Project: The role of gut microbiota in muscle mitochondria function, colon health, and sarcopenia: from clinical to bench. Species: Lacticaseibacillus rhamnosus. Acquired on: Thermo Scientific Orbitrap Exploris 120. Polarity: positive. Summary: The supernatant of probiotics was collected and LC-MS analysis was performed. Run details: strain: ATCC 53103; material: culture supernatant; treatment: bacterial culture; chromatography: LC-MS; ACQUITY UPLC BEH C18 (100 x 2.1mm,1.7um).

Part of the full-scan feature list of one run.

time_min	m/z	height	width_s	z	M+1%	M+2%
3.48	415.0	2.0e6	3	-	-	-
3.48	579.0	1.6e6	3	-	-	-
3.48	268.0	1.5e6	3	-	-	-
3.48	286.0	1.4e6	3	-	-	-
3.48	102.1	1.1e6	11	-	-	-
3.48	145.0	1.1e6	7	-	-	-
3.48	699.3	8.9e5	4	-	-	-
3.48	305.1	8.7e5	3	-	-	-
3.48	551.4	8.6e5	3	-	-	-
3.48	668.9	7.9e5	3	-	-	-
3.48	832.9	7.9e5	6	-	-	-
3.48	510.4	6.4e5	3	-	-	-
3.48	661.0	6.3e5	3	-	-	-
3.48	686.4	6.0e5	2	-	-	-
3.48	750.9	6.0e5	4	-	-	-
3.48	514.0	5.9e5	3	-	-	-
3.48	781.3	5.7e5	5	-	-	-
3.48	592.4	5.5e5	3	-	-	-
3.48	656.9	5.1e5	3	-	-	-
3.48	779.9	4.8e5	3	-	-	-
3.49	250.9	3.7e6	4	-	-	-
3.49	398.9	2.6e6	4	1	7	-
3.49	680.3	1.0e6	3	-	-	-
3.49	226.2	7.5e5	4	-	-	-
3.49	250.1	7.4e5	3	-	-	-
3.49	647.4	7.3e5	7	-	-	-
3.49	520.9	7.1e5	4	-	-	-
3.49	602.9	5.7e5	7	-	-	-
3.49	586.9	5.5e5	3	-	-	-
3.49	392.0	5.4e5	3	-	-	-
3.49	310.0	5.4e5	4	-	-	-
3.50	265.1	3.0e6	5	-	-	-
3.50	598.3	1.9e6	3	-	-	-
3.50	316.9	1.7e6	3	-	-	-
3.50	234.9	1.5e6	4	-	-	-
3.50	200.1	1.3e6	2	-	-	-
3.50	266.1	1.0e6	3	-	-	-
3.50	274.9	9.8e5	3	-	-	-
3.50	438.9	6.8e5	4	-	-	-
3.50	177.0	6.4e5	4	-	-	-
3.50	504.9	5.4e5	3	-	-	-
3.50	168.9	5.2e5	5	-	-	-
3.51	389.2	5.7e6	3	-	-	-
3.51	125.0	2.8e6	3	-	-	-
3.51	197.1	1.6e6	5	-	-	-
3.51	211.0	9.6e5	3	-	-	-
3.51	103.0	8.6e5	2	-	-	-
3.51	219.1	6.0e5	3	-	-	-
3.51	345.2	5.7e5	3	1	34	-
3.53	282.2	1.3e6	5	-	-	-
3.53	525.2	6.0e5	3	-	-	-
3.54	260.2	7.4e6	4	1	22	-
3.54	199.1	1.4e6	7	-	-	-
3.54	227.1	1.3e6	3	-	-	-
3.54	371.2	9.4e5	2	-	-	-
3.54	341.2	7.5e5	7	-	-	-
3.54	181.1	6.7e5	3	-	-	-
3.55	144.1	2.8e6	3	1	7	-
3.55	263.1	1.4e6	4	-	-	-
3.55	226.1	7.4e5	4	-	-	-
3.55	549.2	7.2e5	3	-	-	-
3.55	336.1	6.4e5	6	-	-	-
3.55	748.4	4.9e5	4	-	-	-
3.57	182.1	4.7e6	3	-	-	-
3.57	314.1	3.5e6	5	-	-	-
3.57	388.2	2.8e6	5	-	-	-
3.57	292.2	2.6e6	3	1	30	-
3.57	175.1	2.2e6	5	-	-	-
3.57	430.2	2.1e6	3	1	17	8
3.57	479.2	1.7e6	3	1	20	-
3.57	288.2	1.3e6	3	-	-	-
3.57	744.4	1.2e6	3	1	24	-
3.57	410.2	9.1e5	5	-	-	-
3.57	426.2	8.2e5	3	-	-	-
3.57	316.1	8.1e5	9	-	-	-
3.57	330.1	8.0e5	3	-	-	-
3.57	345.2	7.5e5	5	-	-	-
3.57	461.2	6.5e5	3	1	31	-
3.57	561.3	6.4e5	3	1	39	-
3.57	527.2	6.0e5	4	-	-	-
3.57	308.1	5.4e5	9	-	-	-
3.57	501.2	5.4e5	4	-	-	-
3.57	412.2	5.1e5	3	-	-	-
3.58	576.3	3.8e6	4	1	32	-
3.58	76.0	3.6e6	4	1	3	-
3.58	727.3	3.0e6	3	1	34	-
3.58	301.1	2.2e6	3	-	-	-
3.58	801.4	2.0e6	4	1	41	19
3.58	323.1	1.9e6	3	-	-	-
3.58	266.1	1.6e6	3	-	-	-
3.58	307.1	1.5e6	3	-	-	-
3.58	749.3	1.0e6	3	-	-	-
3.58	901.4	9.2e5	3	1	54	22
3.58	611.3	8.4e5	3	1	33	-
3.58	416.2	8.3e5	5	1	22	-
3.58	457.2	6.4e5	4	-	-	-
3.58	670.3	6.2e5	3	1	36	-
3.58	198.1	6.0e5	6	-	-	-
3.58	604.3	5.7e5	5	-	-	-
3.58	535.3	5.4e5	3	-	-	-
3.58	256.1	5.2e5	7	-	-	-
3.58	354.1	5.0e5	3	-	-	-
3.58	684.4	4.9e5	3	-	-	-
3.59	513.3	6.7e6	3	1	26	5
3.59	394.2	4.5e6	3	1	17	5
3.59	210.0	2.8e6	3	-	-	-
3.59	544.3	2.5e6	3	1	21	-
3.59	176.1	2.3e6	4	-	-	-
3.59	451.2	1.6e6	3	1	26	-
3.59	588.2	1.5e6	3	1	28	-
3.59	582.2	1.4e6	3	1	29	-
3.59	554.3	1.3e6	8	-	-	-
3.59	257.2	1.2e6	4	-	-	-
3.59	705.3	1.1e6	5	1	38	-
3.59	319.2	8.4e5	3	1	21	-
3.59	385.2	7.2e5	3	-	-	-
3.59	624.3	6.3e5	4	1	31	-
3.59	117.1	6.0e5	3	-	-	-
3.59	610.3	5.0e5	4	-	-	-
3.60	149.0	3.4e6	3	-	-	-
3.60	204.0	3.1e6	4	1	6	7
3.60	75.0	2.5e6	3	-	-	-
3.60	372.2	2.4e6	4	1	14	-
3.60	74.0	1.8e6	6	-	-	-
3.60	196.1	1.2e6	5	-	-	-
3.60	397.0	1.1e6	3	1	19	-
3.60	375.1	1.1e6	3	-	-	-
3.60	584.1	8.9e5	2	-	-	-
3.61	365.1	7.2e6	3	1	13	3
3.61	635.3	7.1e6	3	1	30	12
3.61	613.3	2.5e6	3	1	51	-
3.61	247.1	2.2e6	3	1	12	-
3.61	309.1	2.1e6	4	-	-	-
3.61	331.1	1.4e6	5	-	-	-
3.61	657.3	1.1e6	3	1	34	-
3.61	225.1	1.0e6	3	-	-	-
3.61	651.2	8.6e5	3	1	27	-
3.61	291.1	8.3e5	4	-	-	-
3.61	381.1	7.6e5	3	-	-	-
3.61	353.1	6.9e5	6	-	-	-
3.61	683.3	6.8e5	3	-	-	-
3.61	273.1	6.8e5	4	-	-	-
3.61	360.1	5.9e5	3	-	-	-
3.61	678.3	5.8e5	5	-	-	-
3.61	552.1	4.9e5	2	1	29	-
3.62	230.1	2.4e6	3	-	-	-
3.62	284.1	1.4e6	3	-	-	-
3.62	300.2	9.8e5	4	-	-	-
3.62	348.2	7.2e5	6	-	-	-
3.62	331.2	6.8e5	3	-	-	-
3.62	362.2	6.6e5	3	-	-	-
3.62	305.1	6.6e5	4	-	-	-
3.62	192.1	6.0e5	16	-	-	-
3.62	255.1	5.3e5	4	-	-	-
3.63	211.1	2.7e6	3	1	24	-
3.64	853.4	4.8e6	4	1	43	13
3.64	753.4	3.1e6	3	1	40	29
3.64	450.3	3.0e6	6	-	-	-
3.64	876.4	3.0e6	3	1	51	13
3.64	160.1	1.9e6	3	-	-	-
3.64	775.4	1.8e6	5	1	58	17
3.64	556.3	1.6e6	4	1	20	17
3.64	216.1	1.5e6	3	-	-	-
3.64	358.2	1.5e6	3	1	18	-
3.64	875.4	1.4e6	4	-	-	-
3.64	1013.5	1.2e6	5	1	53	19
3.64	412.2	1.0e6	3	-	-	-
3.64	831.4	7.8e5	5	1	41	-
3.64	848.4	7.5e5	4	-	-	-
3.64	244.6	7.0e5	6	-	-	-
3.64	898.4	6.1e5	3	-	-	-
3.64	869.4	5.9e5	3	-	-	-
3.64	543.2	5.7e5	3	-	-	-
3.64	585.3	5.0e5	5	1	25	-
3.65	521.2	5.2e6	3	1	22	-
3.65	229.1	4.0e6	3	-	-	-
3.65	578.3	2.9e6	7	-	-	-
3.65	180.1	2.5e6	7	-	-	-
3.65	499.2	2.1e6	3	1	29	-
3.65	144.1	1.7e6	7	-	-	-
3.65	546.8	1.1e6	3	1	29	-
3.65	315.2	1.1e6	5	-	-	-
3.65	537.2	1.0e6	3	-	-	-
3.65	288.2	9.7e5	5	1	14	-
3.65	325.1	8.4e5	3	-	-	-
3.65	506.3	7.1e5	5	-	-	-
3.65	436.2	6.2e5	5	-	-	-
3.65	326.2	6.1e5	3	-	-	-
3.65	528.3	5.9e5	3	1	43	-
3.65	535.8	5.2e5	4	-	-	-
3.65	469.2	5.0e5	4	-	-	-
3.65	557.7	4.9e5	3	-	-	-
3.65	554.7	4.8e5	4	-	-	-
3.66	86.1	7.0e6	3	-	-	-
3.66	455.2	2.5e6	7	-	-	-
3.66	264.1	2.4e6	7	-	-	-
3.66	253.1	2.0e6	3	-	-	-
3.66	304.1	1.8e6	5	-	-	-
3.66	286.1	1.5e6	3	1	16	-
3.66	488.3	1.4e6	4	1	23	-
3.66	1070.5	1.0e6	3	1	57	19
3.66	547.3	9.2e5	5	-	-	-
3.66	535.2	4.9e5	3	1	41	-
3.68	88.0	2.5e6	3	-	-	-
3.68	235.1	2.1e6	3	1	9	-
3.68	260.2	1.7e6	5	-	-	-
3.68	345.2	1.6e6	3	-	-	-
3.68	414.3	1.5e6	4	-	-	-
3.68	472.2	1.4e6	4	1	25	-
3.68	410.2	1.4e6	3	1	14	-
3.68	734.3	1.2e6	4	1	48	21
3.68	183.1	9.9e5	5	-	-	-
3.68	550.1	9.1e5	3	-	-	-
3.68	251.1	7.6e5	2	-	-	-
3.68	679.3	7.6e5	3	1	35	-
3.68	177.0	6.5e5	3	-	-	-
3.68	155.0	5.4e5	5	-	-	-
3.68	209.1	5.4e5	3	-	-	-
3.68	618.3	5.1e5	5	1	43	-
3.68	239.1	4.9e5	11	-	-	-
3.69	375.2	4.5e6	5	1	20	-
3.69	600.2	2.8e6	3	1	26	-
3.69	409.2	2.8e6	4	-	-	-
3.69	642.3	1.6e6	3	1	33	-
3.69	178.1	1.6e6	7	-	-	-
3.69	241.1	1.2e6	5	-	-	-
3.69	583.2	1.1e6	3	1	33	-
3.69	454.2	8.3e5	3	-	-	-
3.69	337.1	8.2e5	3	-	-	-
3.69	564.2	8.2e5	4	-	-	-
3.69	712.4	8.1e5	5	-	-	-
3.69	664.3	8.0e5	3	1	30	-
3.69	616.2	7.1e5	3	-	-	-
3.69	616.4	5.7e5	3	-	-	-
3.69	778.4	4.9e5	5	-	-	-
3.70	110.1	4.1e6	5	-	-	-
3.70	182.1	4.0e6	3	-	-	-
3.70	622.3	2.7e6	4	1	35	-
3.70	622.8	2.2e6	3	-	-	-
3.70	633.3	1.8e6	5	-	-	-
3.70	542.3	1.8e6	4	-	-	-
3.70	267.1	1.2e6	4	-	-	-
3.70	633.8	1.2e6	4	-	-	-
3.70	389.2	1.2e6	3	1	22	-
3.70	596.3	1.1e6	4	1	28	-
3.70	691.3	9.5e5	4	1	28	-
3.70	187.1	8.9e5	4	-	-	-
3.70	220.1	6.5e5	4	-	-	-
3.70	205.1	5.4e5	5	-	-	-
3.70	527.3	5.3e5	4	-	-	-
3.71	243.1	6.4e6	5	-	-	-
3.71	318.1	5.5e6	3	1	14	-
3.71	168.1	5.1e6	3	1	6	20
3.71	507.2	4.4e6	3	1	26	-
3.71	545.2	3.9e6	3	1	24	-
3.71	417.2	2.2e6	3	1	17	19
3.71	259.1	2.0e6	3	-	-	-
3.71	626.3	2.0e6	3	1	36	-
3.71	357.2	1.9e6	3	-	-	-
3.71	648.3	1.9e6	3	1	34	-
3.71	523.2	1.0e6	3	1	25	-
3.71	396.2	9.6e5	3	1	18	-
3.71	331.2	8.6e5	3	-	-	-
3.71	196.1	6.7e5	3	-	-	-
3.71	476.2	5.7e5	3	-	-	-
3.71	853.5	4.9e5	3	1	53	-
3.71	644.3	4.9e5	5	-	-	-
3.72	146.1	5.8e6	3	1	9	-
3.72	231.1	4.6e6	4	1	11	11
3.72	485.2	4.2e6	3	-	-	-
3.72	282.1	3.6e6	6	1	11	-
3.72	423.2	3.3e6	3	1	17	-
3.72	813.4	3.2e6	3	1	39	11
3.72	491.2	2.8e6	3	1	27	-
3.72	344.2	2.5e6	4	-	-	-
3.72	301.1	2.3e6	4	-	-	-
3.72	112.1	1.6e6	5	-	-	-
3.72	398.2	1.4e6	6	1	21	18
3.72	835.4	1.0e6	3	1	46	-
3.72	661.3	9.7e5	3	1	34	-
3.72	477.2	9.5e5	3	1	27	-
3.72	380.2	7.7e5	6	-	-	-
3.72	513.2	7.4e5	3	-	-	-
3.72	249.1	6.7e5	4	1	21	-
3.72	401.2	6.7e5	3	-	-	-
3.72	845.4	6.0e5	9	-	-	-
3.72	293.1	5.6e5	3	-	-	-
3.72	544.8	5.3e5	3	-	-	-
3.72	372.2	4.8e5	3	-	-	-
3.73	570.3	5.2e6	3	1	29	-
3.73	592.3	4.3e6	3	1	29	-
3.73	274.2	2.0e6	5	-	-	-
3.73	608.2	1.2e6	3	1	36	-
3.73	327.2	1.1e6	5	-	-	-
3.73	190.1	8.9e5	3	-	-	-
3.74	173.1	3.2e6	4	-	-	-
3.74	388.2	2.8e6	3	-	-	-
3.74	525.3	2.0e6	3	-	-	-
3.74	519.2	1.2e6	3	1	26	-
3.74	817.4	7.6e5	5	1	44	-
3.74	583.3	6.6e5	4	-	-	-
3.74	701.3	5.8e5	3	1	35	-
3.74	605.3	5.3e5	3	-	-	-
3.74	300.2	5.1e5	5	-	-	-
3.74	509.3	4.9e5	4	-	-	-
3.75	869.4	7.7e6	3	1	42	13
3.75	885.3	9.9e5	3	1	49	23
3.75	710.3	9.5e5	4	-	-	-
3.75	432.2	8.1e5	5	1	22	-
3.75	350.1	7.4e5	4	-	-	-
3.75	654.4	7.2e5	3	1	35	-
3.75	634.3	6.4e5	8	-	-	-
3.75	940.4	6.1e5	4	-	-	-
3.75	369.1	5.1e5	5	-	-	-
3.75	772.4	5.1e5	3	1	42	-
3.75	349.2	4.8e5	4	-	-	-
3.77	602.3	5.1e6	3	1	35	8
3.77	328.1	4.9e6	5	1	12	16
3.77	215.1	3.1e6	3	-	-	-
3.77	578.3	2.8e6	3	1	29	-
3.77	556.3	2.3e6	3	1	25	-
3.77	864.4	1.4e6	3	1	44	-
3.77	847.4	1.2e6	3	1	48	24
3.77	447.2	1.2e6	3	-	-	-
3.77	339.1	1.1e6	3	-	-	-
3.77	474.2	9.6e5	4	1	40	-
3.77	446.2	7.4e5	5	-	-	-
3.77	310.1	7.3e5	4	-	-	-
3.77	484.2	6.2e5	7	-	-	-
3.77	819.9	5.7e5	3	1	42	-
3.77	590.1	5.2e5	3	-	-	-
3.77	820.4	5.0e5	4	-	-	-
3.77	377.1	4.9e5	3	-	-	-
3.78	118.1	4.1e6	5	-	-	-
3.78	441.2	2.0e6	3	1	23	-
3.78	640.2	1.1e6	3	1	49	-
3.78	1007.5	8.9e5	3	1	48	-
3.78	371.2	7.8e5	4	-	-	-
3.78	695.4	6.7e5	7	-	-	-
3.78	321.1	6.6e5	3	-	-	-
3.78	552.2	6.2e5	3	1	51	-
3.78	219.1	6.0e5	5	-	-	-
3.78	101.1	5.7e5	2	-	-	-
3.78	808.9	5.3e5	3	-	-	-
3.78	809.4	5.2e5	4	-	-	-
3.79	90.1	1.0e6	43	-	-	-
3.79	362.1	9.1e5	7	-	-	-
3.79	859.4	4.9e5	9	-	-	-
3.80	486.2	5.5e6	3	1	20	-
3.80	296.1	5.4e6	3	1	10	8
3.80	471.2	5.0e6	3	-	-	-
3.80	537.2	4.3e6	3	1	19	-
3.80	104.1	4.3e6	3	-	-	-
3.80	358.2	3.2e6	3	1	16	-
3.80	284.1	1.9e6	3	-	-	-
3.80	615.3	1.5e6	3	-	-	-
3.80	184.1	9.1e5	3	-	-	-
3.80	125.0	7.6e5	3	-	-	-
3.80	601.3	6.9e5	2	-	-	-
3.80	1064.5	6.5e5	4	-	-	-
3.80	532.8	4.8e5	3	-	-	-
3.81	613.3	7.7e5	7	-	-	-
3.81	543.3	5.7e5	3	-	-	-
3.82	286.1	5.3e6	3	1	10	26
3.82	499.3	5.1e6	3	1	27	-
3.82	189.1	4.7e6	3	-	-	-
3.82	176.1	3.1e6	4	-	-	-
3.82	317.2	2.2e6	3	-	-	-
3.82	159.1	1.9e6	3	-	-	-
3.82	290.1	1.8e6	6	-	-	-
3.82	789.3	1.7e6	3	1	40	-
3.82	620.3	1.5e6	3	1	28	-
3.82	635.3	1.2e6	3	-	-	-
3.82	403.2	8.1e5	4	-	-	-
3.82	716.3	5.6e5	4	1	63	-
3.82	548.2	4.9e5	7	-	-	-
3.83	767.4	4.1e6	4	1	38	11
3.83	347.2	2.9e6	3	-	-	-
3.83	436.2	2.9e6	5	1	16	25
3.83	488.2	1.6e6	3	1	41	15
3.83	570.3	1.5e6	5	-	-	-
3.83	826.4	1.3e6	5	-	-	-
3.83	361.2	1.2e6	7	-	-	-
3.83	384.2	1.2e6	4	1	33	-
3.83	843.4	9.8e5	10	1	47	-
3.83	302.1	9.4e5	5	-	-	-
3.83	444.3	5.5e5	9	-	-	-
3.83	774.3	5.4e5	4	1	50	-
3.83	82.9	4.8e5	3	-	-	-
3.84	175.1	7.6e6	3	-	-	-
3.84	270.2	6.6e6	5	-	-	-
3.84	804.4	3.5e6	3	1	45	14
3.84	972.4	1.6e6	3	1	58	-
3.84	457.3	1.6e6	3	1	26	-
3.84	456.2	1.5e6	5	-	-	-
3.84	238.0	1.3e6	3	-	-	-
3.84	714.3	1.3e6	4	-	-	-
3.84	198.1	1.3e6	3	-	-	-
3.84	404.2	9.1e5	3	1	42	-
3.84	430.2	7.5e5	5	-	-	-
